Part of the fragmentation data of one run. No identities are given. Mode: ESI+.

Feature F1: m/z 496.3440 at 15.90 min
"120.076","1407" | "140.182","1349" | "147.043","2434" | "152.992","1466" | "161.092","1320" | "165.057","1759" | "170.107","1466" | "174.079","1437" | "183.108","1495" | "189.046","1320" | "189.925","1349" | "191.167","1378" | "235.904","1261" | "236.147","10000" | "240.096","1261" | "246.144","1437" | "250.179","1525" | "259.169","1759" | "271.195","1261" | "271.943","1495" | "336.995","1261" | "337.196","1378" | "364.142","1407" | "369.055","1378" | "393.284","1261" | "395.208","1437" | "398.316","1642" | "410.310","1466" | "463.285","1554" | "476.757","1583" | "477.261","1261" | "478.336","1290" | "479.307","1320" | "482.377","2200" | "493.329","3079" | "494.334","1320"

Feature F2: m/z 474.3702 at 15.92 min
"95.086","1571" | "109.096","1500" | "121.103","1714" | "137.126","1821" | "146.957","1714" | "147.123","1464" | "163.150","3035" | "171.116","1714" | "172.115","1678" | "177.167","1607" | "180.141","1678" | "187.105","2321" | "187.147","1535" | "191.170","1678" | "217.162","1535" | "222.191","1535" | "230.159","1571" | "236.146","10000" | "245.186","1821" | "269.069","1929" | "330.936","1607" | "361.133","1500" | "363.209","1714" | "393.311","1892" | "408.333","1500" | "409.424","1607" | "411.295","1571" | "423.371","1607" | "430.299","1678" | "451.131","1500" | "456.373","2036" | "457.295","1500" | "457.364","1785" | "460.232","1500" | "471.346","5177" | "472.336","1642"

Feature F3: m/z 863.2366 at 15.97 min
"47.042","590" | "199.073","1061" | "236.085","743" | "301.147","578" | "317.114","720" | "331.092","707" | "333.111","1144" | "334.130","967" | "335.138","672" | "345.096","637" | "408.108","707" | "439.297","672" | "466.973","578" | "515.627","554" | "529.137","590" | "531.134","944" | "545.112","767" | "545.151","743" | "640.198","554" | "647.187","861" | "664.166","873" | "691.768","554" | "693.009","566" | "713.302","578" | "818.231","767" | "827.212","625" | "828.236","908" | "829.517","590" | "840.185","602" | "845.238","1356" | "846.257","1650" | "847.247","1073" | "859.544","1026" | "860.531","696" | "861.459","967" | "863.246","10000"

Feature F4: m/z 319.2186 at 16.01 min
"113.909","253" | "140.069","264" | "152.112","237" | "162.985","274" | "179.907","350" | "184.128","274" | "193.013","280" | "203.232","280" | "213.055","242" | "219.812","291" | "222.067","280" | "230.120","285" | "233.061","334" | "243.143","301" | "244.981","269" | "245.218","258" | "247.213","280" | "250.142","264" | "254.251","339" | "266.184","301" | "268.016","285" | "268.736","247" | "276.866","274" | "278.182","420" | "280.727","242" | "282.096","269" | "289.177","231" | "294.700","237" | "298.140","317" | "301.210","264" | "303.224","425" | "317.206","1533" | "317.717","253" | "319.223","10000"

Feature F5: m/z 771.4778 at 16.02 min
"124.934","398" | "139.107","516" | "141.072","430" | "184.071","462" | "217.115","452" | "226.945","484" | "236.152","484" | "253.106","409" | "278.192","398" | "295.093","538" | "301.142","1064" | "328.143","430" | "347.256","409" | "403.086","441" | "441.285","484" | "491.233","430" | "491.314","441" | "493.313","796" | "495.321","484" | "495.356","441" | "499.152","430" | "499.343","538" | "502.319","452" | "508.503","441" | "520.162","581" | "533.285","409" | "543.765","495" | "639.001","473" | "735.269","441" | "738.176","452" | "750.546","452" | "765.208","409" | "768.491","430" | "768.643","570" | "769.573","462" | "771.484","10000"

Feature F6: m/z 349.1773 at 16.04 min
"67.002","1137" | "115.964","1217" | "123.065","1163" | "127.034","1349" | "134.115","1402" | "161.874","1402" | "172.057","1217" | "217.165","1428" | "221.030","1110" | "235.120","1375" | "254.988","1323" | "255.716","1243" | "257.153","1190" | "265.088","1613" | "279.069","1428" | "280.194","1455" | "287.167","1137" | "289.123","1243" | "291.060","1243" | "293.222","1270" | "295.202","1137" | "301.766","1110" | "303.234","1163" | "303.914","1217" | "311.202","1217" | "311.957","1163" | "317.175","1296" | "324.039","1296" | "324.109","3173" | "326.167","1163" | "327.178","1110" | "332.190","1428" | "339.910","1243" | "344.247","1163" | "346.244","1137" | "347.255","10000"

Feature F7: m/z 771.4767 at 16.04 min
"171.080","767" | "217.080","692" | "230.093","722" | "231.211","571" | "235.196","677" | "259.040","556" | "260.053","571" | "281.094","587" | "293.205","677" | "301.122","722" | "303.155","616" | "351.157","587" | "394.315","556" | "402.918","662" | "409.279","602" | "443.227","616" | "447.280","571" | "483.373","632" | "484.375","587" | "493.267","692" | "493.322","602" | "494.277","632" | "495.357","662" | "496.346","602" | "497.344","602" | "498.374","662" | "511.361","587" | "526.765","782" | "651.377","571" | "702.922","752" | "708.209","677" | "722.090","782" | "725.453","767" | "767.437","992" | "769.348","602" | "771.481","10000"

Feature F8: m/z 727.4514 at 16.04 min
"123.061","846" | "165.022","649" | "167.014","574" | "199.029","634" | "227.102","634" | "233.152","574" | "235.083","725" | "257.131","710" | "341.211","710" | "346.685","559" | "354.114","604" | "359.252","559" | "371.169","755" | "383.209","559" | "392.148","634" | "399.235","710" | "403.382","559" | "407.244","680" | "409.255","740" | "411.130","634" | "428.135","619" | "447.234","589" | "455.186","634" | "468.833","695" | "474.380","680" | "481.200","634" | "482.122","619" | "492.323","559" | "522.379","559" | "585.307","619" | "589.499","710" | "708.283","589" | "724.520","1148" | "724.914","649" | "725.549","574" | "727.459","10000"

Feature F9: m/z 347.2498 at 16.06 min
"74.964","9436" | "139.980","9626" | "143.070","7924" | "167.197","6607" | "171.090","8493" | "171.150","7171" | "177.120","10000" | "218.890","8303" | "244.162","7550" | "250.073","9626" | "260.050","7171" | "266.025","7924" | "274.127","7735" | "278.145","8867" | "303.075","7924" | "303.200","10000" | "307.191","8867" | "311.241","9246" | "327.275","6791" | "329.213","6791" | "329.258","6981" | "329.760","8493" | "331.219","7550" | "333.901","6791" | "345.227","5095"

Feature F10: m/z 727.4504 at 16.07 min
"59.961","453" | "126.064","391" | "167.071","320" | "200.114","485" | "211.104","375" | "222.085","352" | "232.023","422" | "235.269","320" | "259.207","336" | "282.956","422" | "288.957","313" | "319.213","320" | "329.265","414" | "332.847","328" | "340.299","344" | "373.196","367" | "377.024","352" | "381.851","375" | "403.298","422" | "405.239","352" | "405.281","469" | "407.257","461" | "426.880","414" | "491.674","313" | "510.335","383" | "565.272","320" | "590.423","375" | "669.004","313" | "677.556","344" | "685.440","375" | "717.023","485" | "723.320","313" | "723.551","328" | "724.541","313" | "725.446","320" | "727.457","10000"

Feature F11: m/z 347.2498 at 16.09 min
"56.895","7058" | "60.061","6766" | "71.893","8825" | "108.920","9265" | "124.119","8529" | "158.068","6619" | "164.113","6766" | "179.144","6766" | "184.098","6914" | "187.111","6619" | "202.220","6914" | "211.790","7058" | "243.153","6619" | "253.142","7649" | "258.250","7354" | "279.119","6766" | "290.136","6766" | "292.191","6766" | "297.948","6914" | "299.879","7945" | "305.234","7354" | "305.669","7649" | "312.929","7058" | "321.229","7058" | "327.084","10000" | "334.323","6619" | "339.724","8089" | "339.946","7354" | "340.065","7354"

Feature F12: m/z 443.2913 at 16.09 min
"58.007","3144" | "98.082","3644" | "109.100","3358" | "127.112","3501" | "129.074","3787" | "133.107","3144" | "137.091","4643" | "148.064","3428" | "158.103","3285" | "165.839","3501" | "177.160","3571" | "181.126","3501" | "193.079","3714" | "193.198","3644" | "196.976","3714" | "199.114","3571" | "204.187","3501" | "207.138","3571" | "258.218","3501" | "264.920","3285" | "273.225","3571" | "287.336","3644" | "315.176","3285" | "365.326","3214" | "367.814","3928" | "379.289","4001" | "420.865","3285" | "425.303","4643" | "425.367","10000" | "426.322","3501" | "439.152","3787" | "440.129","3714" | "440.288","4144" | "440.784","5000" | "441.280","4500" | "441.361","3285"

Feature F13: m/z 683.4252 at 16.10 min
"115.051","434" | "140.102","451" | "145.103","417" | "173.077","434" | "188.065","349" | "197.082","502" | "203.048","460" | "215.146","443" | "228.129","392" | "229.140","656" | "243.116","374" | "243.178","409" | "248.141","477" | "275.275","357" | "295.151","374" | "308.257","357" | "331.161","383" | "355.783","357" | "363.162","357" | "363.232","349" | "365.238","341" | "432.218","468" | "461.293","417" | "471.047","374" | "480.228","349" | "534.716","460" | "573.385","383" | "596.280","425" | "597.325","519" | "629.408","357" | "662.570","400" | "665.463","366" | "679.009","374" | "681.345","341" | "681.532","383" | "683.432","10000"

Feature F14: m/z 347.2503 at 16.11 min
"79.954","156" | "93.927","103" | "94.855","108" | "127.903","127" | "159.023","108" | "159.116","103" | "182.062","144" | "189.155","103" | "190.900","142" | "191.010","110" | "195.924","170" | "201.166","108" | "207.058","113" | "222.129","125" | "234.138","106" | "242.300","139" | "248.975","122" | "251.188","106" | "257.275","120" | "265.111","103" | "266.327","130" | "290.078","127" | "290.807","122" | "293.144","110" | "302.095","108" | "317.874","115" | "318.154","106" | "318.900","108" | "324.300","108" | "327.192","108" | "328.230","132" | "345.252","144" | "347.255","10000"

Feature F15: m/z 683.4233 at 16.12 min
"123.114","293" | "147.109","234" | "157.064","246" | "161.128","263" | "193.176","257" | "214.965","263" | "226.164","287" | "243.113","568" | "249.117","269" | "253.141","246" | "263.041","287" | "277.091","234" | "279.239","246" | "295.038","240" | "301.176","252" | "305.008","281" | "401.290","293" | "403.198","240" | "411.271","257" | "456.245","269" | "457.202","275" | "463.235","252" | "493.216","328" | "504.333","269" | "510.336","252" | "518.343","298" | "540.387","240" | "552.213","304" | "577.289","240" | "601.511","246" | "608.497","246" | "613.441","246" | "639.560","298" | "669.329","246" | "681.168","240" | "683.431","10000"

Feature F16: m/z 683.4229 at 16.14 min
"112.146","273" | "173.079","267" | "175.104","284" | "184.070","262" | "199.088","290" | "200.094","429" | "210.119","279" | "213.110","256" | "217.115","307" | "349.220","267" | "377.128","240" | "396.071","267" | "401.138","334" | "409.082","251" | "433.932","245" | "434.318","290" | "435.301","312" | "460.381","301" | "475.259","273" | "495.299","284" | "507.484","256" | "557.293","251" | "567.365","251" | "568.803","245" | "614.363","273" | "615.389","290" | "615.947","307" | "634.515","245" | "649.178","245" | "651.386","245" | "662.471","256" | "662.697","267" | "663.507","295" | "680.943","245" | "681.445","385" | "683.432","10000"

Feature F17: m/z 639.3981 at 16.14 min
"161.128","547" | "179.072","536" | "200.106","500" | "208.113","524" | "217.106","512" | "218.081","607" | "218.104","512" | "230.135","703" | "244.125","500" | "256.228","571" | "257.227","488" | "266.226","750" | "267.201","571" | "284.229","488" | "289.129","583" | "332.175","571" | "349.886","703" | "374.031","536" | "374.154","488" | "384.309","607" | "422.335","512" | "443.311","500" | "448.923","559" | "455.241","547" | "497.796","536" | "502.207","500" | "521.220","500" | "553.295","631" | "574.380","512" | "591.714","679" | "594.555","536" | "596.347","631" | "600.388","524" | "619.192","500" | "636.359","655" | "639.405","10000"

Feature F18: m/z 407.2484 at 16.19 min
"111.925","512" | "136.900","512" | "141.837","500" | "145.093","443" | "147.114","466" | "161.128","512" | "173.093","582" | "179.069","594" | "199.147","477" | "201.129","524" | "209.142","500" | "232.044","536" | "235.141","477" | "236.982","454" | "243.224","652" | "249.170","536" | "257.185","547" | "261.162","477" | "265.295","477" | "267.172","536" | "276.240","466" | "285.187","500" | "311.708","536" | "314.677","629" | "319.860","640" | "341.203","466" | "341.233","582" | "346.211","547" | "349.730","477" | "378.115","466" | "389.313","605" | "399.752","512" | "404.426","594" | "405.255","582" | "405.301","1036" | "407.254","10000"

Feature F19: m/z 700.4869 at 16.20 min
"107.095","1666" | "119.047","1944" | "136.061","1666" | "145.105","1493" | "157.101","1389" | "168.972","1736" | "200.128","1562" | "211.075","1875" | "226.943","1979" | "235.068","1702" | "236.150","3576" | "279.179","1562" | "293.144","1841" | "319.220","1597" | "349.157","1389" | "381.225","1771" | "407.253","1666" | "416.243","1909" | "442.319","1493" | "444.259","3298" | "445.259","2154" | "446.258","2360" | "449.143","1459" | "462.264","4028" | "463.254","1875" | "474.380","10000" | "475.375","6110" | "519.182","1736" | "667.034","1459" | "681.292","1423" | "682.420","1944" | "682.466","1632" | "686.252","1493" | "689.300","2188" | "697.374","2257" | "697.918","1423"

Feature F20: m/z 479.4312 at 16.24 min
"81.015","847" | "108.092","832" | "125.103","1044" | "131.078","771" | "151.041","696" | "153.090","802" | "161.138","696" | "163.145","726" | "166.069","802" | "171.129","635" | "177.077","771" | "184.031","756" | "189.125","666" | "196.086","771" | "225.142","1407" | "228.138","651" | "231.793","666" | "257.192","771" | "275.969","832" | "310.777","892" | "321.331","878" | "341.208","938" | "390.255","666" | "392.432","696" | "408.257","635" | "421.350","1332" | "427.287","802" | "453.019","696" | "459.246","756" | "461.276","1104" | "461.429","2905" | "462.425","2693" | "463.420","756" | "463.432","1135" | "465.310","681" | "479.436","10000"

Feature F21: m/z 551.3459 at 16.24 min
"120.070","5200" | "155.059","6533" | "162.117","7734" | "170.105","7202" | "173.070","6001" | "184.855","7202" | "199.092","9067" | "211.145","5869" | "215.078","6269" | "237.160","5869" | "271.157","6401" | "288.933","5200" | "291.269","6001" | "295.149","6133" | "319.222","7334" | "321.275","5601" | "377.206","6665" | "391.734","5601" | "392.188","6401" | "466.245","7466" | "468.295","5332" | "481.257","5469" | "482.380","6001" | "482.677","5200" | "491.309","5332" | "493.344","7866" | "495.328","10000" | "499.081","5869" | "508.332","5469" | "509.324","8003" | "510.336","6401" | "511.339","6269" | "518.869","5869" | "533.317","5332" | "549.032","5869" | "549.376","5469"

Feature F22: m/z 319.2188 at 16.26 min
"84.986","532" | "98.961","428" | "106.974","449" | "111.076","595" | "120.087","470" | "131.008","459" | "148.998","543" | "182.202","605" | "211.877","511" | "231.129","1013" | "231.184","480" | "237.095","449" | "241.906","439" | "247.151","626" | "259.166","428" | "261.142","449" | "263.127","407" | "277.174","376" | "279.026","491" | "285.129","511" | "304.233","365" | "317.162","522" | "317.203","323" | "319.223","10000"

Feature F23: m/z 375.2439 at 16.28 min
"85.112","333" | "119.086","340" | "125.092","333" | "129.070","340" | "137.056","312" | "142.088","382" | "151.117","347" | "159.123","305" | "169.861","430" | "173.145","340" | "175.060","319" | "190.986","416" | "193.098","305" | "201.090","319" | "222.129","326" | "226.943","597" | "228.195","298" | "235.143","319" | "237.166","354" | "249.174","326" | "250.170","514" | "251.170","548" | "256.863","382" | "260.153","354" | "301.214","319" | "302.081","312" | "305.169","382" | "310.669","340" | "319.220","437" | "328.767","340" | "334.232","312" | "336.189","326" | "349.425","361" | "373.231","507" | "373.392","326" | "375.249","10000"

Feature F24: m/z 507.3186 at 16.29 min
"133.103","7106" | "151.014","5264" | "155.069","6974" | "161.135","5788" | "169.081","5132" | "177.055","5788" | "184.098","5921" | "185.988","5132" | "199.091","5264" | "200.111","6313" | "215.091","5264" | "243.122","9603" | "243.827","5132" | "293.208","5392" | "297.999","5921" | "298.212","5788" | "323.254","6185" | "363.182","5264" | "373.246","5132" | "380.355","5921" | "399.315","5392" | "411.319","5392" | "421.223","9603" | "441.289","8159" | "461.249","5392" | "466.315","5264" | "469.323","9339" | "470.332","10000" | "474.387","5132" | "487.288","5392" | "487.442","5264" | "488.264","7365" | "491.312","8815" | "494.013","5656" | "504.261","6313" | "505.366","9868"

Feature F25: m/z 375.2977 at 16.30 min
"101.855","590" | "120.887","614" | "134.104","625" | "135.080","614" | "137.138","531" | "138.149","602" | "155.087","625" | "157.103","1109" | "160.797","625" | "161.001","590" | "174.128","578" | "182.124","660" | "183.113","614" | "195.093","543" | "197.129","531" | "198.117","507" | "205.094","578" | "209.130","590" | "221.154","531" | "228.195","519" | "229.155","672" | "235.142","637" | "249.170","908" | "251.175","672" | "251.999","531" | "260.207","566" | "262.166","614" | "309.844","543" | "318.186","743" | "319.237","614" | "322.389","590" | "339.235","519" | "359.271","720" | "369.858","507" | "372.227","602" | "375.303","10000"

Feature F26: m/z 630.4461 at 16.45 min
"144.100","3121" | "157.086","3375" | "158.967","3185" | "162.077","3311" | "162.100","2802" | "217.101","2993" | "219.138","3439" | "236.146","9104" | "237.148","2993" | "267.062","3185" | "276.151","3247" | "299.173","2993" | "311.227","3947" | "311.259","3375" | "320.089","3121" | "323.159","3185" | "333.222","3629" | "374.210","5793" | "375.245","2866" | "388.245","2866" | "392.232","5220" | "395.879","3121" | "434.277","2802" | "439.269","3503" | "456.375","3695" | "474.377","10000" | "475.373","6942" | "478.324","3755" | "492.364","3121" | "496.329","3057" | "497.332","3375" | "537.343","3247" | "554.358","3695" | "610.586","3057" | "614.453","2993" | "627.372","6558"

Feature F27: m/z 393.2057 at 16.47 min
"100.929","699" | "125.003","769" | "139.145","1643" | "142.022","752" | "146.815","734" | "147.114","1014" | "149.064","857" | "159.121","944" | "201.160","699" | "209.128","699" | "229.122","699" | "229.281","769" | "235.159","734" | "249.167","822" | "255.716","769" | "268.013","874" | "271.146","734" | "283.033","769" | "311.227","734" | "317.178","717" | "318.168","804" | "330.133","944" | "345.204","699" | "359.184","769" | "363.327","892" | "368.004","734" | "375.063","822" | "375.090","804" | "376.282","769" | "376.309","717" | "379.213","857" | "391.237","1189" | "391.287","1031" | "393.209","10000"

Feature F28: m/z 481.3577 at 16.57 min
"125.106","629" | "205.149","312" | "225.143","651" | "226.131","394" | "383.101","323" | "421.361","640" | "423.364","1166" | "441.365","564" | "447.407","361" | "461.428","2474" | "462.430","1171" | "463.284","487" | "463.429","498" | "478.294","443" | "479.221","312" | "479.279","526" | "479.315","356" | "479.349","416" | "479.438","7544" | "481.364","10000"

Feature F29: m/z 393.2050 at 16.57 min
"72.926","980" | "111.118","865" | "157.104","956" | "189.167","797" | "194.107","911" | "223.148","911" | "265.156","911" | "282.214","1161" | "325.234","1777" | "333.269","980" | "339.750","1048" | "356.211","1252" | "386.752","843" | "391.330","1299" | "393.208","10000"

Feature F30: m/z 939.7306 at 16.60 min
"84.945","624" | "151.869","610" | "162.059","721" | "173.051","596" | "213.113","790" | "254.204","610" | "255.220","666" | "290.689","818" | "360.832","666" | "360.990","624" | "371.204","693" | "413.228","638" | "428.704","749" | "466.136","721" | "466.311","624" | "469.291","887" | "473.292","638" | "479.262","916" | "479.439","638" | "480.320","638" | "481.367","10000" | "481.437","610" | "481.485","638" | "482.365","2927" | "483.318","957" | "483.381","1844" | "485.304","666" | "492.311","707" | "525.287","596" | "561.494","846" | "652.379","693" | "703.314","596" | "766.487","666" | "840.280","624" | "871.113","596" | "937.125","624"

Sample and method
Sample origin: Peltigera hymenina (lichen)
Mass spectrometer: maXis
Material: lichen surface scrape
Method: UHPLC C18, Maxis Q-TOF, positive ESI
Extract: 50:50 acetonitrile/water
Study: Peltigera sp Lichen Average Surface Scrape
